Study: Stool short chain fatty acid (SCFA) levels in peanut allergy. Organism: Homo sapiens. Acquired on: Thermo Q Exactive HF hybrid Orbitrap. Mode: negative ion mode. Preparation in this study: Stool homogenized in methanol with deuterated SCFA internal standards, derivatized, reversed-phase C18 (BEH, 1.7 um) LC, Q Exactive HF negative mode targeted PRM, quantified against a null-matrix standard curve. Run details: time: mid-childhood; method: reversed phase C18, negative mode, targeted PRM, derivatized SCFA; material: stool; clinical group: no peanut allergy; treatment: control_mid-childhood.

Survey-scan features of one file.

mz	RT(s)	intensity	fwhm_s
330.8391	333	5.7e3	6
345.8646	333	8.1e3	31
186.9335	333	6.2e3	20
342.8437	333	6.0e3	3
279.1102	334	1.5e4	3
274.0604	334	6.8e3	2
208.8398	334	6.3e3	9
252.0628	334	3.3e4	4
174.8283	334	6.1e3	2
236.8873	334	6.0e3	4
353.8572	334	9.1e3	9
233.8562	334	6.6e3	8
366.1786	334	5.7e3	2
235.9904	334	3.0e4	4
418.8465	334	7.1e3	8
368.8901	334	6.9e3	16
186.9818	334	6.8e3	5
174.9969	335	7.6e3	5
191.9307	335	7.0e3	4
222.8991	335	6.2e3	5
204.9366	335	6.7e3	5
288.9369	336	7.1e3	7
264.9096	336	6.4e3	5
367.0039	336	6.0e3	7
315.8336	336	6.0e3	4
249.9639	336	7.6e3	9
217.0128	336	7.1e3	10
174.8282	336	5.9e3	2
369.8614	336	6.7e3	5
235.8616	337	3.2e4	21
161.9129	337	9.0e3	4
168.9911	337	7.1e3	5
369.9060	337	6.9e3	8
336.1683	338	7.4e3	2
166.9426	338	6.4e3	4
151.0392	338	7.0e3	14
333.9298	338	5.8e3	3
288.9368	338	8.2e3	4
318.8752	338	7.0e3	13
242.8746	338	6.4e3	3
211.9180	338	6.3e3	9
332.9326	339	6.9e3	4
291.8749	339	6.6e3	9
240.8708	339	7.1e3	8
253.9037	339	6.8e3	3
302.9913	339	6.3e3	13
411.8554	339	5.8e3	14
180.9229	339	1.3e4	10
248.9000	339	6.9e3	4
175.8867	339	6.0e3	3
264.9347	340	9.0e3	37
153.0160	340	6.2e3	5
429.8602	340	7.3e3	29
236.7589	340	1.6e4	5
285.0006	340	1.6e4	11
180.8124	340	1.1e4	3
237.0354	340	9.2e3	8
252.9947	340	8.6e3	7
228.9939	340	7.8e3	18
253.0105	340	5.7e3	4
235.9919	340	2.5e4	3
401.1714	340	1.0e4	1
283.1553	340	1.0e4	1
222.9835	340	9.7e3	9
181.0093	340	6.7e3	8
233.0044	341	1.1e4	4
155.8733	341	1.1e4	8
249.0193	341	9.4e3	9
259.9340	341	8.4e3	32
300.9025	341	1.5e4	11
166.9072	341	1.0e4	3
363.8699	341	7.8e3	16
173.9440	341	7.7e3	26
235.8509	341	7.6e3	30
279.0005	341	1.3e4	2
221.0041	341	1.1e4	4
272.8991	341	1.1e4	7
331.0226	341	9.7e3	12
239.0146	342	1.9e4	3
162.9980	342	1.5e4	3
269.0058	342	1.4e4	2
178.0584	342	9.6e3	3
407.9909	342	1.4e4	2
261.0691	342	1.4e4	3
174.9143	342	1.3e4	8
340.0033	342	1.6e4	3
254.9898	343	1.5e4	5
452.9235	343	1.5e4	10
262.0759	343	2.2e4	3
267.0100	343	1.9e4	4
343.0019	343	1.9e4	6
234.0432	343	1.8e4	2
452.0672	343	2.7e4	5
179.0648	343	2.3e4	3
285.9537	343	1.9e4	4
197.8116	343	1.5e4	6
320.8912	343	1.4e4	7
449.0484	344	2.8e4	3
333.9670	344	2.4e4	7
181.0805	344	2.1e4	7
399.9575	344	1.9e4	5
196.3431	344	1.6e4	4
178.0617	344	1.6e4	6
291.9560	344	3.4e4	6
292.0344	344	3.2e4	5
288.9726	344	3.0e4	5
231.0309	344	2.8e4	5
305.0035	344	2.3e4	3
150.0188	344	2.1e4	6
357.0913	344	1.3e4	3
285.0924	344	2.6e4	6
375.0817	344	1.8e4	5
433.8718	344	1.5e4	4
153.0630	344	3.0e4	5
300.9768	344	2.5e4	4
228.9085	344	2.1e4	9
297.9780	344	2.0e4	6
186.8872	344	1.9e4	3
302.9752	344	1.7e4	5
166.9071	344	1.1e4	5
235.9902	345	3.2e4	12
190.9471	345	2.8e4	8
180.9230	345	2.1e4	6
153.9324	345	2.0e4	68
236.0467	345	1.8e4	5
201.9320	345	1.8e4	6
200.1646	345	1.8e4	4
269.0058	345	1.7e4	3
426.1024	345	2.6e4	5
294.9432	345	2.5e4	6
297.0011	345	2.0e4	7
336.8591	345	1.9e4	6
261.0690	345	1.8e4	3
488.8292	345	1.8e4	7
265.8900	345	1.6e4	4
206.0565	345	3.4e4	2
305.9938	345	2.1e4	6
293.9538	345	2.1e4	6
477.9740	345	2.1e4	6
320.0657	345	2.0e4	2
234.9340	345	1.7e4	6
264.9346	345	1.5e4	5
312.0726	346	2.1e4	5
283.9471	346	2.1e4	9
193.0492	346	2.0e4	6
251.8223	346	2.0e4	3
309.8704	346	1.7e4	3
222.9835	346	1.2e4	4
439.8890	346	1.9e4	108
164.8967	346	1.1e4	1
218.9632	346	1.1e4	7
232.9902	346	2.0e4	3
424.8187	346	1.4e4	15
275.9063	346	1.2e4	15
226.9178	346	2.6e4	2
203.3273	346	2.0e4	4
200.1660	346	2.0e4	2
232.9446	346	1.8e4	20
325.8626	346	1.6e4	67
282.9538	347	2.1e4	40
230.9089	347	1.2e4	12
291.8840	347	8.5e3	32
320.9192	347	2.9e4	7
339.9087	347	2.1e4	34
159.8860	347	7.2e3	2
266.0673	347	3.2e4	3
178.8148	347	2.7e4	15
307.8752	347	2.0e4	30
343.9065	347	1.8e4	5
447.1769	347	1.9e4	2
330.8996	347	1.3e4	3
258.9851	347	1.1e4	2
286.9963	347	1.0e4	2
206.8399	347	9.5e3	12
257.9192	347	7.9e3	19
401.1712	348	3.2e4	3
176.8168	348	2.4e4	11
207.0508	348	1.0e4	12
308.9165	348	8.7e3	6
179.0344	348	7.6e3	4
213.8729	348	1.7e4	29
236.7588	348	1.6e4	4
216.0129	348	1.2e4	20
325.9015	348	1.2e4	39
225.1072	348	1.2e4	5
171.9311	348	1.1e4	18
286.9126	348	1.1e4	35
196.8943	348	1.0e4	2
174.9963	348	9.3e3	6
180.8128	348	8.7e3	2
231.9771	348	8.5e3	2
158.0815	348	8.2e3	42
259.8561	348	1.7e4	26
221.9027	348	1.3e4	12
207.9839	348	1.0e4	6
172.9290	348	9.7e3	41
244.1336	348	8.7e3	2
226.9275	348	8.5e3	64
186.9819	348	7.9e3	43
150.9979	348	7.8e3	29
210.9832	348	7.5e3	16
239.9787	348	7.5e3	2
326.9041	348	7.4e3	3
150.9336	348	6.8e3	9
164.7278	348	6.7e3	2
174.9983	348	6.7e3	1
209.9207	349	1.1e4	3
157.0498	349	1.1e4	7
337.8893	349	8.3e3	62
321.9119	349	8.0e3	60
306.0677	349	7.7e3	2
292.9093	349	7.3e3	3
189.8886	349	1.7e4	45
322.8871	349	1.2e4	7
194.1139	349	8.3e3	2
217.8537	349	7.9e3	2
209.9291	349	6.2e3	2
203.0133	349	1.0e4	7
165.0550	349	8.6e3	13
202.9970	349	8.4e3	11
418.8464	349	5.7e3	3
233.8562	349	5.7e3	6
218.8536	349	9.0e3	33
319.0860	349	8.3e3	2
216.8716	349	7.0e3	2
323.9008	349	5.7e3	2
250.0471	350	9.0e3	4
254.8923	350	8.9e3	40
242.9897	350	6.1e3	4
182.9211	350	1.6e4	69
208.8369	350	1.1e4	18
357.8577	350	6.5e3	3
291.0075	350	1.7e4	2
184.0246	350	1.5e4	2
341.0045	350	1.1e4	4
201.8017	350	1.1e4	12
164.0346	350	9.3e3	2
227.9981	350	8.8e3	17
242.8747	350	8.1e3	5
154.0137	350	7.7e3	3
221.0240	350	6.8e3	2
187.0971	350	6.5e3	2
175.9239	350	6.3e3	11
372.9033	350	6.1e3	6
288.9368	350	6.1e3	7
181.0112	350	5.7e3	1
225.9154	351	1.6e4	53
342.8251	351	1.5e4	51
332.9325	351	8.0e3	17
223.8479	351	6.6e3	41
234.9294	351	6.5e3	29
191.9314	351	6.5e3	3
217.0128	351	5.9e3	3
286.9963	351	5.8e3	5
187.8731	351	2.4e4	37
236.9121	351	7.4e3	20
196.9407	351	7.2e3	11
269.9262	351	7.1e3	3
198.8848	351	7.1e3	8
397.8263	351	5.9e3	3
168.9803	351	5.6e3	4
377.8443	351	9.9e3	24
353.8569	351	7.6e3	6
212.9978	351	6.1e3	7
177.8441	352	1.1e4	33
221.8423	352	8.8e3	42
209.9195	352	7.9e3	6
197.9398	352	7.2e3	42
172.8314	352	6.8e3	4
251.8637	352	1.9e4	31
351.0951	352	1.7e4	3
189.8703	352	1.6e4	28
164.8968	352	1.3e4	29
155.9307	352	9.5e3	20
177.8649	352	7.6e3	40
290.9913	352	5.8e3	3
321.9039	352	9.6e3	21
305.0895	352	9.2e3	3
252.0991	352	2.2e4	4
302.0456	352	1.2e4	3
410.8129	352	8.2e3	48
369.9061	352	6.0e3	7
173.8285	353	2.9e4	62
174.9969	353	9.1e3	9
177.0398	353	7.7e3	59
161.9022	353	6.3e3	11
252.9945	353	6.2e3	11
242.0800	353	6.1e3	3
176.9515	353	1.0e4	16
234.0522	353	6.2e3	2
179.8917	353	6.1e3	2
215.8865	353	1.0e4	18
259.8164	354	2.1e4	45
294.0736	354	7.7e3	2
269.9262	354	6.8e3	15
301.0119	354	6.1e3	2
359.8716	354	6.0e3	13
231.8713	354	5.8e3	7
203.8441	354	2.5e4	48
219.8624	354	2.4e4	41
301.9185	354	2.2e4	69
307.8564	354	1.1e4	23
379.8214	354	7.8e3	37
317.1397	354	7.4e3	2
160.9347	355	2.5e4	30
174.8283	355	7.6e3	6
166.9426	355	7.4e3	19
222.8990	355	5.8e3	6
170.8326	355	2.4e4	62
264.8595	355	8.1e3	31
240.9028	355	6.2e3	12
267.8483	355	3.4e4	63
253.8608	355	1.8e4	28
355.8623	355	1.1e4	24
195.9242	355	7.4e3	38
161.9128	355	6.5e3	6
235.9903	355	2.8e4	7
172.8296	355	1.4e4	62
219.8453	355	1.2e4	60
256.8465	355	1.1e4	43
207.9841	355	1.0e4	7
175.9681	355	7.2e3	8
221.0241	355	6.7e3	15
216.8717	355	6.4e3	9
237.8975	355	6.1e3	6
318.8752	355	5.8e3	10
291.8749	355	5.7e3	3
168.8356	356	1.5e4	42
305.9181	356	9.4e3	60
254.9171	356	7.6e3	61
416.2422	356	6.1e3	3
264.9095	356	5.9e3	9
248.9000	356	5.8e3	5
179.8413	356	1.1e4	32
404.0853	356	8.4e3	3
353.8576	356	7.2e3	4
379.0635	356	7.1e3	2
319.8099	356	6.7e3	10
200.9973	356	3.3e4	3
211.8305	356	1.3e4	39
409.0770	356	1.2e4	4
250.0471	356	9.8e3	3
163.8462	356	6.7e3	32
187.8938	356	6.4e3	17
459.0256	356	5.8e3	3
442.8946	356	5.7e3	2
327.0509	357	9.9e3	2
269.8453	357	7.5e3	18
354.0696	357	8.2e3	3
242.8746	357	7.2e3	7
256.8898	357	5.9e3	25
213.8874	357	5.9e3	12
377.0663	357	1.9e4	3
209.9210	357	1.1e4	27
154.8977	357	5.8e3	9
345.8646	357	5.7e3	7
189.1319	357	8.6e3	2
326.9040	357	6.5e3	58
309.8799	358	9.6e3	31
353.8563	358	6.7e3	3
281.0057	358	5.7e3	6
308.0892	358	8.4e3	3
319.8879	358	5.9e3	9
267.9090	358	1.1e4	64
293.1260	359	8.7e3	2
399.9203	359	1.2e4	64
150.9336	359	6.2e3	20
235.8619	359	2.8e4	8
369.9061	359	6.6e3	19
229.9010	359	6.3e3	15
182.8961	359	5.8e3	2
287.0888	360	7.2e3	11
195.9066	360	6.2e3	8
184.8967	360	7.1e3	30
202.9286	360	6.9e3	45
294.0736	360	6.3e3	2
284.0891	361	1.6e4	5
336.1683	361	8.8e3	2
195.0019	361	7.2e3	39
357.0846	361	2.8e4	3
335.1002	361	1.0e4	3
173.9440	361	7.0e3	4
225.0618	361	6.7e3	5
161.0024	361	6.2e3	16
273.9236	361	7.7e3	15
353.8573	361	6.2e3	3
231.0086	361	5.6e3	11
217.0127	361	7.9e3	53
362.9415	361	6.1e3	17
321.9428	362	6.6e3	9
183.0060	362	5.7e3	2
231.8712	362	6.1e3	4
492.8062	363	6.4e3	5
322.1525	363	5.8e3	1
363.8699	363	6.3e3	8
181.0112	363	5.6e3	15
162.9980	364	1.4e4	61
240.9940	364	1.0e4	4
240.9108	364	7.2e3	34
235.9906	364	2.9e4	8
